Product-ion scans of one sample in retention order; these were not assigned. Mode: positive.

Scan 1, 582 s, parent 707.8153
**Large [> 25 %]** 707.8061
**Small [≤ 25 %]** 87.0488, 89.0640, 99.0843, 108.0907, 115.0793, 117.0951, 133.0901, 157.1239, 175.1392, 177.1152, 233.1791, 313.2021, 361.2227, 389.2500, 393.2077, 396.2438, 419.2612, 447.2872, 509.2862, 563.3752, 653.4332, 653.7666, 654.0984, 681.4473, 704.7884, 705.1179

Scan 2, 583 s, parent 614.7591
**Large [> 25 %]** 87.0477, 89.0643, 99.0850, 108.0912, 115.0807, 117.0956, 157.1248, 166.1326, 175.1371, 217.1081, 233.1777, 313.2018, 333.1939, 371.2435, 389.2525, 391.2307, 405.2507, 429.2825, 433.2736, 447.2921, 449.2737, 463.2888, 505.3357, 507.3222, 563.3788, 565.3569, 611.4261
**Small [≤ 25 %]** 347.2117

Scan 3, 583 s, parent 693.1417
**Large [> 25 %]** 87.0487, 89.0642, 99.0835, 108.0913, 115.0793, 117.0965, 133.0912, 157.1087, 157.1265, 175.1362, 177.1159, 190.9024, 233.1776, 313.2016, 405.2487, 410.2646, 435.2592, 447.2938, 449.2803, 521.3337, 623.4147, 638.7529, 690.1113, 690.4641, 690.7780, 690.9766, 691.0899, 691.4659

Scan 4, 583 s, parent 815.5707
**Large [> 25 %]** 815.5610
**Small [≤ 25 %]** 99.0858, 108.0907, 115.0797, 117.0949, 157.1064, 157.1263, 175.1355, 186.1258, 215.1500, 233.1771, 331.2172, 389.2530, 447.2966, 505.3334, 563.3793, 564.3776, 621.4155, 679.4573, 737.5079, 738.5062, 764.1924, 764.5320, 795.5409, 812.8969, 813.2257, 813.5620, 813.8893

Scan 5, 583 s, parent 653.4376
**Large [> 25 %]** 653.4282
**Small [≤ 25 %]** 87.0487, 115.0801, 117.0950, 133.0907, 157.1079, 157.1270, 175.1348, 186.1272, 233.1764, 351.2276, 367.2295, 389.2531, 396.2416, 409.2675, 425.2623, 438.2881, 447.2958, 448.2978, 467.3084, 483.3040, 505.3363, 541.3444, 563.3781, 629.4192, 629.7579, 634.1043, 650.4161

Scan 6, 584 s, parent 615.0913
**Large [> 25 %]** 87.0487, 99.0848, 108.0899, 115.0783, 117.0951, 137.1110, 157.1264, 175.1366, 233.1769, 313.1973, 331.2131, 333.1856, 389.2509, 391.2317, 405.2467, 447.2926, 449.2752, 505.3357, 506.3401, 507.3209, 563.3790, 565.3549
**Small [≤ 25 %]** 446.2879

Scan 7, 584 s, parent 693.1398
**Large [> 25 %]** 87.0483, 89.0654, 99.0839, 108.0900, 115.0787, 117.0951, 133.0888, 157.1266, 175.1358, 389.2497, 393.2115, 405.2453, 419.2619, 424.2679, 439.2777, 447.2911, 563.3638, 567.3347, 638.7563, 639.0905, 651.4323, 667.4261, 679.4531, 690.4420, 690.9745, 691.4706

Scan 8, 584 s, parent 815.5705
**Large [> 25 %]** 815.5610
**Small [≤ 25 %]** 117.0949, 157.1253, 175.1367, 186.1279, 233.1790, 389.2526, 447.2919, 505.3358, 563.3777, 564.3768, 621.4172, 622.4177, 679.4601, 680.4645, 737.5007, 738.4993, 764.1943, 764.5204, 764.8618, 795.5369, 812.8866, 813.2277, 813.5609, 813.8904

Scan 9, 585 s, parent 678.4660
**Large [> 25 %]** 117.0953, 175.1358, 675.4332, 675.6872, 675.9387, 676.1928, 676.4412
**Small [≤ 25 %]** 87.0485, 89.0651, 99.0842, 115.0803, 133.0892, 157.1248, 177.1187, 347.2014, 349.1853, 359.2218, 377.2187, 389.2511, 405.2522, 463.2919, 565.3585, 623.3905, 639.4086, 675.2014, 675.7662, 676.1205, 676.6914

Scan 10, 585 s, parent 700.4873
**Large [> 25 %]** 89.0636, 99.0846, 117.0949, 133.0920, 157.1265, 175.1353, 233.1784, 389.2513, 411.2542, 438.2905, 440.2699, 447.2924, 469.2876, 498.3107, 505.3282, 527.3306, 563.3713, 644.0961, 644.4307, 644.7653, 678.1224, 678.4504, 678.7894, 679.4643, 697.4507, 697.7869, 698.1206, 698.4520

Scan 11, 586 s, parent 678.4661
**Large [> 25 %]** 99.0844, 117.0963, 175.1364, 675.4370, 675.6903, 675.9428, 676.1901
**Small [≤ 25 %]** 87.0484, 89.0639, 108.0913, 115.0790, 133.0898, 157.1242, 177.1159, 186.1287, 233.1772, 347.2128, 377.2196, 389.2532, 417.2698, 447.2961, 463.2903, 475.3123, 477.3081, 505.3303, 521.3314, 637.4170, 676.4437

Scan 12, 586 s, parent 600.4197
**Large [> 25 %]** 87.0482, 99.0839, 108.0902, 115.0803, 117.0960, 137.1111, 157.1283, 175.1372, 233.1798, 313.1985, 331.2109, 347.2044, 389.2552, 405.2455, 447.2934, 463.2888, 464.2929, 477.3098, 505.3343, 521.3319, 563.3779, 593.3909
**Small [≤ 25 %]** 89.0652, 371.2399, 445.2780, 506.3476, 564.3806, 579.3919

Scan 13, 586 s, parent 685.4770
**Large [> 25 %]** 87.0490, 99.0857, 117.0950, 133.0899, 157.1257, 175.1356, 177.1160, 233.1788, 389.2474, 447.2869, 476.2992, 505.3307, 563.3684, 621.4111, 629.4233, 629.7554, 663.7747, 679.4570, 682.7781, 683.1127, 683.4500, 683.7812
**Small [≤ 25 %]** 115.0801, 313.2021, 349.1808, 407.2299, 433.2821, 454.2823

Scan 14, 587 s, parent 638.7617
**Large [> 25 %]** 638.7538
**Small [≤ 25 %]** 99.0852, 115.0789, 117.0945, 133.0926, 157.1259, 175.1356, 195.1563, 313.1992, 351.2263, 377.2205, 380.2418, 389.2489, 403.2491, 409.2637, 432.2763, 438.2905, 447.2908, 461.2929, 505.3394, 614.7433, 615.0845, 615.4116, 621.4185, 637.1840

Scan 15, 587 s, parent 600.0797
**Large [> 25 %]** 81.0356, 87.0495, 89.0645, 99.0846, 108.0900, 115.0788, 117.0949, 157.1266, 175.1355, 233.1795, 313.2004, 331.2141, 347.2061, 361.2252, 389.2520, 395.2552, 405.2515, 429.2865, 447.2957, 448.2991, 463.2899, 505.3306, 535.3454, 563.3748, 596.9207
**Small [≤ 25 %]** 593.3900

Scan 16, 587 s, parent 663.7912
**Large [> 25 %]** 87.0498, 99.0838, 108.0912, 115.0794, 117.0960, 133.0908, 157.1078, 157.1255, 175.1368, 233.1775, 347.2050, 361.2243, 371.2455, 389.2537, 405.2444, 419.2694, 421.2419, 447.2935, 505.3318, 537.3254, 563.3755, 621.4201, 653.4120, 660.7551, 661.4509

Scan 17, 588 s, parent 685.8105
**Large [> 25 %]** 99.0854, 117.0955, 133.0901, 144.0831, 157.1268, 175.1370, 233.1783, 349.1831, 389.2534, 407.2305, 418.2554, 438.2856, 447.2894, 447.7794, 476.2992, 505.3298, 534.3389, 563.3741, 621.4175, 629.4207, 663.4457, 663.7798, 664.1145, 679.4589, 682.7808, 683.1135, 683.4458, 683.7755

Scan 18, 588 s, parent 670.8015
**Large [> 25 %]** 87.0500, 115.0806, 117.0948, 133.0904, 157.1264, 175.1362, 233.1769, 389.2537, 425.2654, 447.2952, 454.2879, 563.3755, 614.7450, 615.0826, 667.4110, 667.7550, 668.1032, 668.4382, 668.7711, 669.1082
**Small [≤ 25 %]** 89.0651, 305.1576, 371.2435, 433.2804, 483.3087, 490.3117, 505.3350, 512.3243

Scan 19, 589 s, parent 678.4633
**Large [> 25 %]** 678.4540
**Small [≤ 25 %]** 87.0479, 89.0641, 99.0846, 108.0897, 115.0795, 117.0955, 133.0909, 157.1254, 175.1363, 233.1770, 349.1830, 363.2016, 371.2456, 389.2567, 396.2418, 429.2836, 447.2940, 454.2842, 465.2643, 483.3078, 505.3324, 563.3771, 621.4151, 639.3959, 653.4100, 675.4389, 675.6920

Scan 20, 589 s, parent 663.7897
**Large [> 25 %]** 87.0495, 89.0651, 99.0850, 108.0906, 115.0792, 117.0948, 133.0899, 157.1268, 175.1370, 233.1775, 305.1568, 377.2168, 389.2509, 395.2506, 421.2482, 432.2692, 447.2885, 479.2850, 505.3379, 537.3251, 563.3823, 595.3692, 621.4175, 651.4341

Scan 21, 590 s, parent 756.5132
**Large [> 25 %]** 756.5036
**Small [≤ 25 %]** 87.0494, 99.0841, 117.0953, 186.1271, 233.1778, 380.2483, 389.2513, 409.2693, 409.7701, 438.2910, 438.7952, 447.2952, 467.3115, 467.8102, 496.3309, 496.8328, 505.3328, 525.3536, 525.8542, 554.3753, 563.3770, 583.3895, 679.4568, 702.4597, 741.8253, 754.5076, 755.0059

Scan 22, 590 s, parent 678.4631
**Large [> 25 %]** 678.4561
**Small [≤ 25 %]** 99.0851, 115.0803, 117.0956, 133.0888, 157.1268, 175.1362, 313.2035, 389.2526, 396.2391, 407.2278, 409.2696, 425.2640, 438.2912, 447.2944, 454.2856, 483.8124, 505.3367, 512.3283, 523.3118, 541.3551, 563.3775, 581.3539, 621.4173, 653.4149, 663.4441, 675.4421, 675.6844

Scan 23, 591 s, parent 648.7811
**Large [> 25 %]** 87.0489, 99.0852, 108.0908, 115.0802, 117.0959, 133.0906, 137.1125, 157.1262, 175.1357, 177.1173, 233.1768, 313.2002, 319.1745, 331.2111, 333.1915, 377.2199, 389.2526, 419.2652, 435.2586, 447.2913, 449.2744, 477.3055, 493.3021, 505.3352, 551.3408, 563.3787, 565.3531, 621.4207

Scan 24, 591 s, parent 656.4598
**Large [> 25 %]** 117.0954, 175.1368, 233.1785, 389.2541, 403.2475, 432.2718, 447.2972, 461.2934, 490.3166, 505.3369, 653.4272, 653.6794, 653.7672, 653.9277, 654.1039, 654.1810, 654.4353
**Small [≤ 25 %]** 133.0902, 313.2035, 351.2288, 371.2439, 374.2315, 377.2166, 380.2501, 409.2712, 435.2627, 519.3368, 563.3796

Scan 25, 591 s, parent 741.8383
**Large [> 25 %]** 741.8291
**Small [≤ 25 %]** 99.0849, 115.0796, 117.0963, 133.0890, 157.1269, 175.1382, 177.1149, 233.1777, 424.2652, 432.2686, 477.3074, 491.3109, 505.3318, 665.4421, 687.4562, 687.7859, 688.1169, 693.1385, 726.8212, 727.1561, 738.8035, 739.2472, 739.4970, 739.7577, 739.8212

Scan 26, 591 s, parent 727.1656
**Large [> 25 %]** 87.0490, 99.0851, 115.0788, 117.0954, 133.0909, 157.1272, 175.1367, 233.1784, 361.2219, 396.2473, 405.2552, 439.2838, 447.2962, 449.2747, 505.3325, 623.3985, 672.7848, 673.1115, 673.4508, 678.1192, 707.4745, 723.4765, 724.1396, 724.4749, 724.8036, 725.4645

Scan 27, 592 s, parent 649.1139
**Large [> 25 %]** 649.1042
**Small [≤ 25 %]** 87.0493, 89.0641, 99.0831, 108.0911, 115.0800, 117.0957, 133.0916, 157.1273, 175.1364, 177.1178, 186.1295, 233.1785, 313.2012, 371.2435, 377.2160, 389.2526, 391.2336, 435.2600, 447.2949, 468.3056, 493.3012, 505.3354, 551.3446, 563.3777, 565.3634, 621.4180, 647.4426

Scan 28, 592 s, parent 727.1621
**Large [> 25 %]** 727.1542
**Small [≤ 25 %]** 87.0489, 99.0843, 115.0798, 117.0952, 133.0898, 157.1260, 173.1042, 175.1373, 233.1789, 374.2296, 410.2612, 417.2632, 419.2655, 437.2364, 449.2718, 454.2848, 461.2890, 463.2892, 490.3087, 667.4232, 672.7797, 673.1118, 673.4487, 678.4529, 723.4912, 724.1404, 725.4589

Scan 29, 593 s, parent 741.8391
**Large [> 25 %]** 741.8294
**Small [≤ 25 %]** 87.0494, 99.0873, 108.0903, 115.0801, 117.0957, 133.0905, 144.0822, 157.1249, 175.1363, 177.1175, 233.1759, 389.2440, 447.2902, 505.3310, 520.3298, 665.4450, 687.4541, 687.7891, 688.1232, 712.4669, 726.8201, 727.1613, 727.4407, 727.4802, 738.8164, 739.2606, 739.5096

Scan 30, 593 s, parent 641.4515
**Large [> 25 %]** 99.0853, 115.0801, 117.0962, 157.1087, 175.1361, 333.1927, 371.2424, 380.2473, 381.2393, 389.2537, 391.2311, 409.2708, 410.2611, 438.2902, 439.2808, 447.2946, 449.2697, 467.3102, 468.3014, 497.3226, 505.3329, 563.3755, 637.9332, 638.4221, 638.7521, 639.0858, 639.4210, 639.7579

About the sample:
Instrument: impact
Sample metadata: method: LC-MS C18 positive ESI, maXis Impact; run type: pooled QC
